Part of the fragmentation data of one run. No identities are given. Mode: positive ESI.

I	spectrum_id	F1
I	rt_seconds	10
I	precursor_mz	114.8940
mz,Height (%)
69.0697,60
71.0186,26
72.0806,94
79.0540,100
79.9558,27
86.0962,28
96.0806,77

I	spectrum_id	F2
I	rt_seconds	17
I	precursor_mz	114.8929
mz,Height (%)
69.0697,47
72.0806,100
79.0540,93
93.9868,25
96.0805,97
114.8923,29

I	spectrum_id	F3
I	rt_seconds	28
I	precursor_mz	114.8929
mz,Height (%)
69.0698,38
72.0806,79
79.0542,100
96.0805,71

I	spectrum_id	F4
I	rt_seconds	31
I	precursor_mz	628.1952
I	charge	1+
mz,Height (%)
73.0467,32
91.0573,32
112.8957,9
149.0445,8
223.0629,45
225.0418,39
281.0497,10
285.0083,74
299.0607,48
355.0689,100
359.0281,31
371.1002,67
429.0892,11
445.1205,13

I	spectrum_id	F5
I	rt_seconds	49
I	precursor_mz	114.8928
mz,Height (%)
69.0697,28
72.0807,100
79.0539,53
96.0805,27
114.8930,16

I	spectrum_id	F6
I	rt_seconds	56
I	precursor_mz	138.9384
mz,Height (%)
66.0336,4
93.0447,49
113.0875,4
121.0394,100

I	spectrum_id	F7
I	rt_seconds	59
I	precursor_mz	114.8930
mz,Height (%)
72.0808,100
79.0539,57
86.1078,13
96.0806,41

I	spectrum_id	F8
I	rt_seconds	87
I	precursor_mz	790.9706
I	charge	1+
mz,Height (%)
81.8722,3
97.0607,3
159.9436,3
166.9250,4
234.9512,5
256.9329,9
428.4666,3
436.9479,8
474.9030,100
545.5247,3
555.2136,3
646.1227,3

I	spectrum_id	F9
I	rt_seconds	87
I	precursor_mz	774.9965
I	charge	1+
mz,Height (%)
240.9586,5
420.9716,3
458.9290,100

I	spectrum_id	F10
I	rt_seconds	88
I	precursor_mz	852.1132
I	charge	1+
mz,Height (%)
218.9772,100
219.9811,23
377.0094,58
378.0124,39

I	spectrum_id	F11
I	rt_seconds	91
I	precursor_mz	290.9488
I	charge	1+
mz,Height (%)
61.0507,5
78.9556,51
101.9307,6
103.0967,6
143.8441,6
158.9427,100
218.9633,39
245.2018,5

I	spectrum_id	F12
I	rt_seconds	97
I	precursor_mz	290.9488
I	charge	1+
mz,Height (%)
78.9556,45
134.9622,5
158.9426,100
169.8095,6
186.0428,6
186.9370,10
187.9348,5
218.9636,34
242.0333,7

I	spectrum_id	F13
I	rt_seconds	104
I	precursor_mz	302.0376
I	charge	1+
mz,Height (%)
50.9657,5
55.0597,6
56.9135,5
58.0883,6
59.0388,5
59.0652,6
80.9478,100
244.0784,33
253.3144,8
260.0165,6
280.8099,6

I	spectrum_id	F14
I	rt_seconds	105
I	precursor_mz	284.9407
mz,Height (%)
86.0948,4
132.9624,5
142.0409,5
148.8123,10
148.8191,9
219.0282,5
226.0676,13
244.0783,100

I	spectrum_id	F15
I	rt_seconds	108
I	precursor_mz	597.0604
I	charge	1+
mz,Height (%)
70.0711,4
96.9213,5
112.8956,7
124.8298,3
148.8072,8
148.8148,6
148.8224,6
244.0781,15
260.0522,100
474.1718,4
592.4531,4

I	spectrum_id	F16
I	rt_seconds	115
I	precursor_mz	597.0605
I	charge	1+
mz,Height (%)
57.9247,4
78.0441,5
92.9439,4
112.8954,16
148.0579,4
155.9856,4
161.1542,4
193.9851,4
221.1080,4
244.0784,13
260.0522,100
285.3412,4
292.1725,4
592.9778,5

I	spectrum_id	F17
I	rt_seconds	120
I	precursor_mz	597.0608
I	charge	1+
mz,Height (%)
68.8929,3
96.9215,4
112.8955,9
148.8758,4
157.1526,4
219.9915,4
240.1322,4
244.0784,13
260.0522,100
351.1282,4
508.3108,4

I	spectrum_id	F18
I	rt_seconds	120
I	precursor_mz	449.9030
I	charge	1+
mz,Height (%)
80.9233,5
96.9214,10
112.8955,100
116.9456,5
151.8398,5
179.9782,5
181.8013,4
228.8119,8
243.0129,4
308.1906,5

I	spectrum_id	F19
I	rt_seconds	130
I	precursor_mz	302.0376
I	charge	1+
mz,Height (%)
51.0710,3
58.0238,4
80.9478,100
123.0256,3
228.0226,3
240.9494,4
244.0781,36
302.0367,4

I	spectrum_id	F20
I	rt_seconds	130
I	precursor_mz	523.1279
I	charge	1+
mz,Height (%)
80.9478,95
104.9919,4
112.8956,22
140.1861,4
188.0286,6
206.0388,9
206.8304,4
224.9774,4
244.0783,89
266.0601,5
269.2682,4
302.0369,100
423.2221,4

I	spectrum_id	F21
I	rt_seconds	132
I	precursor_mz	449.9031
mz,Height (%)
96.9217,5
99.0819,4
112.8956,100
145.9042,4
148.8103,8
148.8189,8
148.8270,5
170.9637,5
228.7612,4
228.8123,4
275.8509,4
345.3615,4
350.1895,4
438.8994,4

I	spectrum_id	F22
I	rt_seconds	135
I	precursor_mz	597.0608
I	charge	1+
mz,Height (%)
50.9721,4
85.0100,4
106.0552,4
112.8954,15
244.0774,10
260.0523,100
466.2763,5
592.8332,4

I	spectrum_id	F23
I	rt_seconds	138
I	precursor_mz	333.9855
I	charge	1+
mz,Height (%)
57.0005,4
79.0248,5
101.9645,5
112.8956,100
120.0349,4
127.0722,4
159.0913,5
188.9325,4
217.0116,4

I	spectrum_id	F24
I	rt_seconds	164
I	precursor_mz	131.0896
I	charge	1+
mz,Height (%)
84.0807,25
85.0841,100
131.0893,23

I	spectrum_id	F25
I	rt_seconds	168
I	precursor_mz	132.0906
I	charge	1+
mz,Height (%)
51.9090,4
57.9317,4
58.0880,4
67.0388,4
80.8738,4
84.0807,100
85.0839,14
85.9274,4
86.0809,9
86.0874,31
132.0902,15

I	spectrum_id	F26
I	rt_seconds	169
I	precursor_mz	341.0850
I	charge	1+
mz,Height (%)
82.9447,17
112.8953,6
174.0497,79
190.0235,100
212.0765,6
261.0640,6
309.7617,5
331.7861,7

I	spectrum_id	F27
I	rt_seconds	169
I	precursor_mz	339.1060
mz,Height (%)
66.0224,3
80.9478,37
124.0074,3
152.0677,4
174.0496,100

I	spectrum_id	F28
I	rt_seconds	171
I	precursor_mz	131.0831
mz,Height (%)
84.0807,20
85.0840,100

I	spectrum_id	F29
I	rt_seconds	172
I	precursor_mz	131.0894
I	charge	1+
mz,Height (%)
84.0807,22
85.0840,100
131.0892,22

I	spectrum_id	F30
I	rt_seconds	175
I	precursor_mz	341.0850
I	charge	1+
mz,Height (%)
57.9556,5
82.9446,19
154.8696,6
162.1417,5
174.0496,65
190.0235,100
204.9717,5

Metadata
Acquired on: Thermo Fusion
Run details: method: positive ion mode; material: metabolite standards; run type: standard
Study: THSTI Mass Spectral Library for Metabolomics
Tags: metabolomics, standards
Repository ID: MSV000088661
